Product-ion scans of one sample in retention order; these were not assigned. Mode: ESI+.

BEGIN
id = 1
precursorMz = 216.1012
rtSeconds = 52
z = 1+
No.	Ion m/z	Relative
1	81.0344	103
2	155.0724	116
3	157.0262	1000
4	158.0315	100
5	189.0452	42
6	192.9511	46
7	193.9494	51
8	194.9434	923
9	212.9575	98
10	216.1004	218
END

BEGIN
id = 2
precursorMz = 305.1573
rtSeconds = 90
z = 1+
No.	Ion m/z	Relative
1	79.8946	13
2	86.0970	19
3	90.9772	15
4	216.9312	15
5	305.1564	1000
END

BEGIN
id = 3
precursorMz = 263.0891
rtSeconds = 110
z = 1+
No.	Ion m/z	Relative
1	84.9603	62
2	129.1003	66
3	129.9415	65
4	155.9536	64
5	176.0460	120
6	177.0932	72
7	185.8613	60
8	223.0967	74
9	240.9142	286
10	263.0891	1000
END

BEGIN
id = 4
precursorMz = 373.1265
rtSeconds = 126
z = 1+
No.	Ion m/z	Relative
1	132.8495	61
2	137.0612	222
3	140.0697	56
4	143.0036	54
5	152.9862	64
6	176.9965	61
7	273.1155	67
8	282.7876	58
9	304.1579	61
10	373.1254	1000
END

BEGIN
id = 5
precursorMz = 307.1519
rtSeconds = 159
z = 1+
No.	Ion m/z	Relative
1	81.0705	37
2	95.0863	36
3	99.0452	38
4	105.0701	30
5	131.0870	34
6	200.1305	45
7	203.1104	28
8	203.1632	29
9	220.1901	33
10	220.9086	46
11	289.1115	47
12	289.1456	55
13	291.1252	38
14	307.1561	1000
END

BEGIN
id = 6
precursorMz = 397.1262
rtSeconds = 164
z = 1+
No.	Ion m/z	Relative
1	90.9769	43
2	91.9261	38
3	101.0607	55
4	103.0401	44
5	133.1007	43
6	147.0674	44
7	159.8832	40
8	211.2060	40
9	230.0601	39
10	397.1249	1000
END

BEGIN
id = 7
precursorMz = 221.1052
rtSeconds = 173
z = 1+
No.	Ion m/z	Relative
1	90.9766	1000
2	91.0542	259
3	95.0866	67
4	119.0492	507
5	135.0459	130
6	163.0389	363
7	163.0773	167
8	174.9866	65
9	176.9807	309
10	178.1223	535
11	193.1240	122
12	199.9964	291
13	203.1086	58
14	205.1338	156
END

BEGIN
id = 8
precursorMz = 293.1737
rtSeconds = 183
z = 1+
No.	Ion m/z	Relative
1	81.0707	120
2	90.9774	125
3	95.0861	100
4	97.0654	87
5	101.0607	115
6	123.0809	86
7	123.1179	135
8	133.1026	94
9	202.1090	101
10	229.1249	89
11	235.0782	90
12	275.1662	82
13	277.1472	98
14	293.1767	1000
END

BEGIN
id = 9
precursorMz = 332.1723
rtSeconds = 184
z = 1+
No.	Ion m/z	Relative
1	157.1085	1000
2	158.1140	76
3	174.0569	90
4	332.1770	284
END

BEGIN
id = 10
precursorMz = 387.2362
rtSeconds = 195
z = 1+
No.	Ion m/z	Relative
1	86.0967	7
2	89.0603	9
3	133.0868	7
4	150.0788	19
5	192.1094	6
6	343.1967	7
7	360.8584	6
8	365.0037	7
9	387.2352	1000
END

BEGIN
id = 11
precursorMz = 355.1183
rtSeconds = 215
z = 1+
No.	Ion m/z	Relative
1	90.9767	156
2	109.0647	91
3	122.0373	44
4	137.0597	1000
5	138.0632	106
6	220.9377	85
7	231.0690	66
END

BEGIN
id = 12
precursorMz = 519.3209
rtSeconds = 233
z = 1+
No.	Ion m/z	Relative
1	447.2930	738
2	448.2960	208
3	519.3145	1000
END

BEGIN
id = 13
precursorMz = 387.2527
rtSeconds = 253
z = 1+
No.	Ion m/z	Relative
1	81.0706	42
2	89.0602	43
3	105.0699	1000
4	106.0743	105
5	123.1178	42
END

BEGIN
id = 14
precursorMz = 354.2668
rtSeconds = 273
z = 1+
No.	Ion m/z	Relative
1	150.0776	1000
2	151.0826	60
3	209.1202	60
4	230.1407	104
5	237.1125	76
6	308.9048	54
7	354.2652	282
END

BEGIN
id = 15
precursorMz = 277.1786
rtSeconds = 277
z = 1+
No.	Ion m/z	Relative
1	80.9481	267
2	81.0707	96
3	91.0550	100
4	107.0491	318
5	117.0713	81
6	149.0598	147
7	166.0864	673
8	179.1089	121
9	219.1412	88
10	222.1523	83
11	233.1362	100
12	235.1693	818
13	236.1730	200
14	277.1785	1000
END

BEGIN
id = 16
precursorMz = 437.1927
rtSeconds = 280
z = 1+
No.	Ion m/z	Relative
1	81.0707	336
2	93.0707	410
3	95.0864	1000
4	107.0864	444
5	109.1020	464
6	119.0862	648
7	121.1025	439
8	145.1028	528
9	149.0246	423
10	151.0631	366
11	159.1188	894
12	161.0983	354
13	173.1347	324
14	201.1665	985
END

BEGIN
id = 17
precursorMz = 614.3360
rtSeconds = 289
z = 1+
No.	Ion m/z	Relative
1	89.0605	309
2	115.0767	371
3	133.0874	167
4	470.3175	165
5	509.2987	183
6	527.3032	1000
7	528.3200	368
8	545.3117	553
9	546.3242	172
10	563.3282	712
11	564.3343	276
12	573.3220	150
13	591.3205	868
14	592.3365	393
END

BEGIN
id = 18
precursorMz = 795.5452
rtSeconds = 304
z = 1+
No.	Ion m/z	Relative
1	89.0604	5
2	184.0758	6
3	795.5446	1000
END

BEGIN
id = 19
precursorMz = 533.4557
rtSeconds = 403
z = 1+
No.	Ion m/z	Relative
1	105.0014	13
2	533.4538	1000
END

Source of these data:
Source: Zea mays with Bacillus subtilis
Mass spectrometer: Q-Exactive
Preparation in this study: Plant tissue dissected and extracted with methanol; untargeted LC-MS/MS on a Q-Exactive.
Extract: methanol
Treatment: Bacillus subtilis inoculation
Material: corn plant tissue
Study: Corn-Bacillus Interaction V
Keywords: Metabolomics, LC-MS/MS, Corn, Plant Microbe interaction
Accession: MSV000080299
